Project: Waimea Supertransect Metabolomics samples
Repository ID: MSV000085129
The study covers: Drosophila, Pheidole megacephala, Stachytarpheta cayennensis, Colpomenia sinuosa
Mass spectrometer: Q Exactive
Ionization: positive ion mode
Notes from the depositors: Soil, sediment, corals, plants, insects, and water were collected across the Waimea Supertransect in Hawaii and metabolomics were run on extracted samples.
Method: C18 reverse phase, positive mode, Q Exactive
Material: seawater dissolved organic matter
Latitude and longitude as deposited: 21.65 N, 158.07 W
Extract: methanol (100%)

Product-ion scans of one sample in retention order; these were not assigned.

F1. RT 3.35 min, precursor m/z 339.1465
mz	intensity
339.1450	1000
321.1360	853
275.1288	663
303.1243	554
229.1222	511
322.1309	493
215.1066	460
187.1119	421
173.0965	397
201.0914	395
157.1016	355
257.1175	353
233.1167	329
145.1018	324

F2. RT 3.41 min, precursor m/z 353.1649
mz	intensity
353.1614	1000
317.1392	732
289.1446	677
335.1516	666
271.1336	591
335.1141	505
215.1071	461
243.1385	450
261.1122	429
229.1222	415
157.1011	410
201.0910	403
289.1087	394
336.1473	374

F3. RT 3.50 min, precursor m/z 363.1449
mz	intensity
363.1431	1000
345.1358	535
299.1298	374
317.1407	352
327.1235	280
271.1340	271
211.1124	271
199.1119	253
225.1282	247
285.1125	229
253.1234	217
185.0965	216
327.1608	214
239.1073	211

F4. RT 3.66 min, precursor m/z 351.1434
mz	intensity
351.1428	1000
333.1346	491
287.1284	371
333.1706	312
241.1227	311
305.1394	308
259.1330	296
245.1170	268
157.1014	257
315.1600	255
227.1070	254
171.1173	244
315.1236	229
217.1226	228

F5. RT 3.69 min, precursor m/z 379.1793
mz	intensity
379.1768	1000
361.1666	674
315.1599	530
343.1549	473
315.1236	423
361.1254	417
157.1018	383
227.1073	359
107.0862	353
269.1520	341
145.1013	338
297.1496	334
333.1342	331
269.1192	319

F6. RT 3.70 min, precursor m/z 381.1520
mz	intensity
381.1507	1000
317.1389	691
345.1340	573
345.1714	561
363.1412	551
271.1339	512
299.1654	427
229.1234	425
145.1014	423
257.1180	416
335.1495	405
299.1287	390
157.1014	390
363.1834	377

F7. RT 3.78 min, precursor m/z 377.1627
mz	intensity
377.1594	1000
116.0711	386
313.1449	327
359.1497	318
201.1682	290
200.1653	253
359.1874	241
331.1554	223
140.1438	205
341.1403	194
157.1015	186
295.1331	183
253.1250	180
285.1484	174

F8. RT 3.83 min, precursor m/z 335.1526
mz	intensity
335.1489	1000
317.1396	507
257.1277	502
271.1339	498
289.1442	479
243.1385	467
235.1696	403
303.1348	364
317.1759	313
285.1235	312
229.1211	265
299.1275	263
159.1168	241
197.1321	235

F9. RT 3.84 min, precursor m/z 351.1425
mz	intensity
351.1429	1000
287.1298	769
333.1346	714
333.1719	600
315.1599	559
305.1404	472
287.1653	431
259.1327	417
269.1534	414
171.1174	400
245.1169	392
213.1282	384
241.1220	378
119.0859	369

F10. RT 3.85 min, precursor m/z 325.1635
mz	intensity
325.1624	1000
307.1543	169
261.1487	125
205.1224	108
179.1065	91
133.1016	85
261.1120	85
107.0861	83
175.1119	82
289.1428	82
229.1224	81
159.1172	80
161.0961	80
217.1593	79

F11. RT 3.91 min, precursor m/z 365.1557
mz	intensity
365.1599	1000
347.1503	720
329.1394	673
301.1449	667
99.0447	655
319.1561	476
241.1229	432
255.1379	421
329.1771	405
171.1165	402
259.1334	371
347.1880	363
157.1014	362
301.1808	356

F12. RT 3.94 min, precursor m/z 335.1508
mz	intensity
335.1483	1000
300.1345	483
317.1388	421
271.1339	368
243.1385	345
289.1448	288
317.1756	261
229.1232	250
119.0860	233
299.1652	216
187.1117	213
133.1015	205
107.0861	200
157.1016	193

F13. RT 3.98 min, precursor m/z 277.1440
mz	intensity
277.1442	1000
131.0860	623
105.0703	602
107.0860	576
259.1328	543
231.1377	501
217.1222	469
86.0971	448
157.1016	400
213.1275	389
149.0962	375
171.1175	360
145.1013	351
259.0946	348

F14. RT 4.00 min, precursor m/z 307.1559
mz	intensity
307.1532	1000
289.1438	250
112.0762	228
243.1378	185
271.1341	159
261.1491	155
173.0965	141
229.1221	138
289.1804	128
201.1280	128
215.1078	125
145.1010	125
159.1170	122
119.0858	120

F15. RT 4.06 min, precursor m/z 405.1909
mz	intensity
405.1900	1000
387.1843	345
320.2216	296
218.1548	231
93.0704	198
323.1653	192
121.1017	178
119.0862	167
171.1169	163
157.1019	163
359.1492	159
341.1754	156
359.1867	154
95.0862	153

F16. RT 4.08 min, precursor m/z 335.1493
mz	intensity
335.1482	1000
317.1757	570
317.1387	433
271.1345	372
289.1438	367
271.1669	308
299.1651	300
229.1229	290
145.1015	267
159.1170	257
107.0858	252
299.1291	242
105.0704	226
95.0861	225

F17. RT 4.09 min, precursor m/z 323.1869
mz	intensity
323.1845	1000
305.1393	660
277.0710	595
305.1750	559
259.1343	506
259.0605	505
231.1386	495
259.1687	457
287.1647	429
245.1176	385
277.1437	378
159.1172	365
217.1228	363
119.0859	361

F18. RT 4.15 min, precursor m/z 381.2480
mz	intensity
381.2459	1000
93.0706	244
81.0706	197
95.0861	191
121.1017	167
107.0861	164
105.0703	142
177.1277	139
145.1012	133
109.0655	124
119.0859	119
345.1706	116
121.0651	115
159.1169	113

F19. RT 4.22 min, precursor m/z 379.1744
mz	intensity
379.1739	1000
361.1646	538
81.0706	521
85.0655	508
157.1017	502
105.0705	499
315.1595	487
119.0861	472
93.0706	455
95.0863	453
343.1880	423
145.1015	419
175.1119	417
133.1015	406

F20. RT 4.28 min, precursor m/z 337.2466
mz	intensity
301.2278	1000
337.2487	790
319.2384	643
273.2327	161

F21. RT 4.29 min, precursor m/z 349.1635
mz	intensity
349.1633	1000
331.1539	462
331.1921	430
285.1496	345
243.1385	313
187.1123	312
93.0705	282
119.0860	281
133.1015	271
303.1604	262
157.1014	255
313.1802	247
173.0965	239
107.0860	236

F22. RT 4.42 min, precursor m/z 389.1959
mz	intensity
389.1946	1000
371.1867	204
93.0704	182
145.1015	173
343.1928	166
133.1017	150
325.1806	135
119.0861	129
81.0706	129
95.0863	123
107.0861	122
171.1177	119
99.0445	117
353.1761	113

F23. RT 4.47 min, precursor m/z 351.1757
mz	intensity
351.1774	1000
93.0705	997
107.0863	979
81.0706	927
333.1725	833
287.1642	818
133.1016	805
145.1013	803
333.2065	773
315.1594	748
119.0862	745
121.1017	714
305.1741	708
159.1171	693

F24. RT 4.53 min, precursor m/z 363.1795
mz	intensity
363.1787	1000
345.1699	134
345.2088	95
299.1647	83
93.0706	81
157.1011	68
121.1013	67
95.0861	64
107.0861	64
327.1590	62
119.0860	57
109.0653	56
133.1016	55
317.1755	54

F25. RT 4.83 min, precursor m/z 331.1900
mz	intensity
331.1898	1000
107.0860	171
313.1798	170
285.1848	137
171.1179	137
93.0705	135
121.1016	132
95.0862	131
81.0705	130
109.1017	128
133.1016	121
271.1705	120
157.1019	117
119.0861	107

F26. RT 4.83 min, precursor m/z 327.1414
mz	intensity
327.1407	1000
81.0707	102
95.0863	100
97.0652	88
100.0757	85
93.0699	82
119.0853	82
149.0952	80
121.1009	78
107.0854	75
123.0801	68
291.1930	63
91.0544	61
273.1838	59

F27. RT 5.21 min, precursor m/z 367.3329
mz	intensity
367.3312	1000
156.1750	471
349.3215	426
166.1588	81
212.1655	76
183.1024	74
331.1896	57
93.0708	54
81.0707	48
95.0864	47
107.0861	46
83.0863	44
133.1018	44
109.1016	40

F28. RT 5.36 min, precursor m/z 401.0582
mz	intensity
273.1465	1000
401.0591	806
85.0291	309
229.1556	100
149.0581	73
217.1207	60
121.1016	47
133.1011	45
93.0707	44
107.0862	39
95.0861	38
131.0863	36
117.0706	35
119.0858	34

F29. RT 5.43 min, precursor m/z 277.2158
mz	intensity
277.2147	1000
93.0706	694
107.0862	599
121.1015	533
95.0864	451
81.0706	408
135.1172	374
105.0703	371
133.1013	359
91.0549	315
119.0862	311
109.1018	277
259.1689	267
147.1174	263

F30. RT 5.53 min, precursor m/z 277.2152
mz	intensity
277.2155	1000
93.0705	889
107.0861	599
81.0706	513
79.0550	499
121.1015	449
135.1171	443
95.0861	423
133.1013	307
89.0604	294
105.0705	278
91.0548	257
149.1329	243
109.1014	234

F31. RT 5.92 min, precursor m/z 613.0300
mz	intensity
485.1168	1000
357.2046	892
313.2149	118
485.0506	89
613.0315	82
81.0708	59
251.8469	58
309.7552	55
129.1582	45
95.0242	42

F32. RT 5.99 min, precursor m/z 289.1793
mz	intensity
289.1785	1000
159.0807	958
85.0656	733
271.1704	647
119.0860	490
271.2068	348
90.9775	242
135.0810	220
109.1018	182
173.0966	178
81.0707	160
95.0861	151
121.1017	144
145.1014	134

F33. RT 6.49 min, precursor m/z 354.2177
mz	intensity
318.2406	1000
354.2165	248
178.1203	114
192.0995	75

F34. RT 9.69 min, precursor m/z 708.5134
mz	intensity
495.2668	1000
439.2045	541
607.3932	488
551.3293	427
663.4542	366
383.1413	251
327.0782	76
487.1256	45
200.9522	44
679.2715	42
372.8478	42
420.1930	40
270.7928	40
293.1847	34

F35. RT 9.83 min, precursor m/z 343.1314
mz	intensity
343.1318	1000
80.9486	270
90.9774	108
216.9253	66
309.8177	62
270.9849	52
290.2692	50

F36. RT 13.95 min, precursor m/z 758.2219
mz	intensity
299.0620	1000
359.0292	381
167.0555	301
91.0580	262
225.0433	243
239.0951	231
149.0451	224
221.0843	187
344.9760	185
355.0703	167
281.0510	166
285.0102	139
429.0886	126
415.0380	124

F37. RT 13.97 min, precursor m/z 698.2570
mz	intensity
239.0954	1000
225.0434	837
299.0619	600
221.0848	553
167.0557	471
295.1035	437
149.0449	282
369.1228	242
227.0227	172
91.0578	168
281.0521	116
313.1136	71
225.0649	57
490.3004	35

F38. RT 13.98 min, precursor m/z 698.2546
mz	intensity
239.0953	1000
225.0432	828
299.0620	534
221.0845	493
167.0556	414
149.0450	362
295.1034	267
91.0580	224
369.1227	188
227.0230	183
281.0530	120
313.1129	82
283.0320	57
355.0722	54

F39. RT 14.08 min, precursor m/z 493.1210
mz	intensity
429.1420	1000
447.1531	423
424.1354	240
406.1230	172
428.1398	165
452.1565	129
411.1322	108
233.0801	94
446.1500	83
232.0746	75
219.0634	72
246.0910	70
423.1372	66
247.0965	63
